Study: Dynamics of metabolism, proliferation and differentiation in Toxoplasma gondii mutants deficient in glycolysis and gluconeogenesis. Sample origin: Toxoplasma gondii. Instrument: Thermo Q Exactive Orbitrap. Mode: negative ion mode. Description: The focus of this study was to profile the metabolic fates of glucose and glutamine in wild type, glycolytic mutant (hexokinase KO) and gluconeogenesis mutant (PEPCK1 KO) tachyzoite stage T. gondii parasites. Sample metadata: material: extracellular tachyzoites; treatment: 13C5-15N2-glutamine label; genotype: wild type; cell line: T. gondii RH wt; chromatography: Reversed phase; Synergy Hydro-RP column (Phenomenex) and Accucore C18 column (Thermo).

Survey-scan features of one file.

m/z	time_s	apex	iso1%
197.807	120	9.8e5	-
154.918	120	8.8e5	-
195.810	120	7.3e5	-
199.804	120	4.7e5	-
294.891	120	3.9e5	-
426.023	120	4.4e5	-
180.972	126	4.6e5	-
373.067	128	5.9e5	14
132.867	142	7.7e5	-
134.864	142	4.7e5	-
162.838	147	3.3e6	-
174.955	148	9.7e5	-
164.835	149	1.0e6	3
207.836	152	5.2e5	-
205.839	153	5.5e5	-
281.106	154	1.0e6	-
160.841	166	3.4e6	3
225.088	166	1.5e6	-
245.114	169	5.6e5	-
218.103	169	6.1e6	10
254.080	169	7.0e5	9
178.977	179	5.5e5	-
304.097	180	6.6e5	-
257.819	188	1.4e6	-
201.801	192	3.9e5	-
318.113	194	6.3e5	15
206.972	197	4.7e5	-
197.807	199	3.7e6	-
195.810	199	3.1e6	-
199.804	199	1.8e6	-
287.071	204	5.3e5	12
245.114	205	4.5e5	14
255.822	212	1.4e6	-
259.816	212	4.6e5	-
306.085	215	5.6e5	14
305.081	215	4.7e6	-
227.140	218	7.6e5	-
342.167	226	5.8e5	-
319.097	239	5.7e6	14
235.926	265	6.5e5	-
440.133	272	5.6e5	-
346.162	320	6.3e5	-
287.125	331	5.4e5	14
360.178	333	5.7e5	-
259.130	356	1.0e6	12
243.135	394	4.7e5	13
356.183	452	5.4e5	-
340.188	481	3.9e5	18
171.066	569	4.4e5	-
899.509	602	3.9e5	45
889.480	602	3.9e5	43
943.535	607	6.6e5	45
933.506	607	4.1e5	43
987.562	611	5.3e5	50
303.139	611	1.2e6	-
339.115	611	4.5e5	13
360.240	625	9.2e5	19
255.822	631	4.0e5	-
257.819	632	3.7e5	-
470.142	633	1.4e6	-
187.097	636	1.1e6	11
472.139	640	4.2e5	-
479.168	640	5.7e6	25
433.162	640	3.8e6	22
547.156	640	4.2e5	-
469.139	641	5.9e6	-
471.136	641	1.9e6	-
341.115	641	6.5e6	19
249.067	641	1.2e6	18
496.158	641	4.2e5	24
518.179	641	1.0e6	28
578.162	678	8.9e5	33
560.226	693	1.1e6	31
538.205	693	3.9e5	27
521.215	693	6.2e6	27
511.186	693	4.7e6	27
383.162	693	2.5e6	22
475.209	693	2.1e6	27
341.115	693	1.5e6	22
249.067	693	5.9e5	17
821.290	735	8.8e5	45
811.262	736	8.7e5	48
775.285	736	7.3e5	42
387.157	738	6.0e5	22
295.109	738	5.5e5	18
423.134	738	5.4e5	-
703.263	748	8.8e5	40
693.234	748	8.9e5	40
401.088	763	8.2e5	23
429.098	775	4.8e5	21
454.166	801	1.1e6	23
221.082	804	3.7e5	14
243.160	824	4.4e5	15
193.086	831	1.2e6	12
237.091	836	3.9e5	-
569.274	863	7.7e5	-
587.360	865	5.0e5	36
221.154	866	5.3e5	-
293.176	866	1.7e7	19
236.105	866	8.7e5	14
361.164	866	5.1e5	20
329.153	867	1.2e6	19
378.193	868	9.6e5	-
241.144	868	4.0e5	-
257.819	873	7.1e5	-
236.142	877	5.1e5	16
237.091	879	3.8e5	-
494.253	885	4.4e5	-
361.999	887	7.7e6	11
255.822	887	7.2e5	-
512.300	891	2.1e6	26
420.251	894	4.9e5	27
431.184	896	9.6e5	22
450.263	898	1.3e6	23
480.310	898	2.3e6	-
619.290	904	8.6e5	32
481.314	904	5.9e5	-
338.982	909	1.5e6	10
160.841	911	4.8e6	-
162.838	911	4.3e6	-
185.845	911	4.2e5	-
339.996	911	1.7e6	-
237.091	911	1.4e6	-
239.129	913	8.5e5	-
539.319	913	6.4e5	-
538.316	914	2.3e6	-
237.091	916	6.2e5	10
164.835	917	1.4e6	-
183.848	917	6.8e5	-
237.091	921	2.2e6	-
524.279	921	1.2e6	-
146.938	923	6.5e5	-
476.279	924	4.9e5	29
194.082	924	1.6e6	11
500.279	925	3.2e6	28
190.928	925	8.4e5	-
558.284	929	8.3e5	36
285.164	929	6.6e5	-
126.904	935	5.4e5	-
361.999	937	2.5e7	12
265.148	937	2.9e6	14
588.332	938	9.0e5	-
526.295	938	7.7e5	33
278.140	939	3.8e5	16
488.151	942	4.3e5	-
490.148	942	3.7e5	28
197.807	944	1.5e6	4
195.810	944	1.2e6	-
297.153	944	2.2e6	17
299.259	944	6.8e5	-
315.254	948	4.7e5	20
571.290	952	1.0e6	-
524.300	953	5.6e5	-
157.871	953	1.2e6	-
578.328	953	9.5e5	37
621.305	956	6.6e5	-
597.306	958	3.6e6	-
836.539	958	4.1e5	-
155.873	958	1.9e6	-
528.274	958	5.4e5	31
598.309	959	1.1e6	-
835.536	959	9.3e5	-
644.961	963	4.8e5	-
277.145	964	6.7e5	16
749.535	967	3.9e5	50
566.129	972	9.2e5	-
309.174	973	4.1e5	-
247.810	974	4.6e5	-
178.880	975	3.3e6	2
478.294	978	5.5e6	27
568.126	978	9.9e5	-
452.279	978	1.2e6	-
271.228	980	8.2e5	-
115.920	980	3.9e5	-
233.155	982	2.4e6	18
264.837	983	3.8e5	-
221.154	983	6.2e5	-
311.169	983	5.9e6	20
464.315	984	1.2e6	25
522.285	984	9.5e5	30
694.958	988	7.5e5	16
105.959	998	3.9e5	-
293.180	1014	1.0e6	-
744.955	1014	8.8e5	21
284.223	1017	6.5e5	18
451.292	1018	1.3e7	33
436.284	1018	3.5e6	23
250.145	1018	1.8e6	15
311.202	1019	1.7e6	25
105.959	1020	4.4e5	-
325.185	1021	7.9e6	-
326.188	1022	1.5e6	-
249.150	1026	2.1e6	16
462.300	1034	7.0e5	-
388.253	1035	4.0e5	-
105.959	1037	5.0e5	-
794.952	1041	9.8e5	16
468.282	1046	7.3e5	-
442.266	1051	1.7e6	-
126.904	1052	2.2e6	-
158.071	1052	7.2e5	-
134.894	1054	2.5e6	-
183.934	1054	9.8e5	-
169.833	1054	6.8e5	-
441.263	1057	5.9e6	-
339.200	1057	2.9e6	20
443.260	1057	2.6e6	28
453.287	1057	2.2e6	29
523.332	1057	1.0e6	37
615.370	1057	4.6e5	48
220.147	1057	7.4e5	15
562.343	1057	5.3e5	40
105.959	1057	4.8e5	-
136.891	1059	8.6e5	-
167.836	1061	5.6e5	-
659.551	1062	3.8e5	40
144.922	1062	1.5e6	-
492.298	1063	1.6e6	35
116.927	1063	4.2e6	-
115.920	1063	4.1e6	-
116.920	1064	5.4e5	-
117.927	1066	5.4e5	-
118.923	1069	4.1e5	-
490.303	1074	7.9e6	34
844.948	1074	7.2e5	21
157.900	1074	3.9e5	-
576.359	1075	3.9e5	42
540.332	1087	1.2e6	-
836.539	1088	4.2e5	-
248.960	1088	5.8e5	-
316.948	1088	4.9e5	-
861.551	1088	4.7e5	-
885.551	1088	1.3e6	52
112.984	1090	3.2e6	-
599.321	1091	8.3e5	-
567.351	1091	7.0e5	-
566.347	1092	2.2e6	-
568.364	1100	4.5e5	-
231.932	1106	5.6e5	-
170.832	1111	9.9e5	-
168.835	1111	6.5e5	-
174.955	1111	5.8e6	3
164.926	1111	5.7e5	-
146.960	1112	5.6e5	-
172.830	1112	5.4e5	10
489.284	1112	4.1e5	-
134.864	1114	1.5e6	-
132.867	1116	1.5e6	-
136.862	1117	4.2e5	-
183.848	1119	5.7e5	-
228.960	1120	3.8e5	-
164.835	1125	1.1e6	-
256.955	1128	9.8e5	-
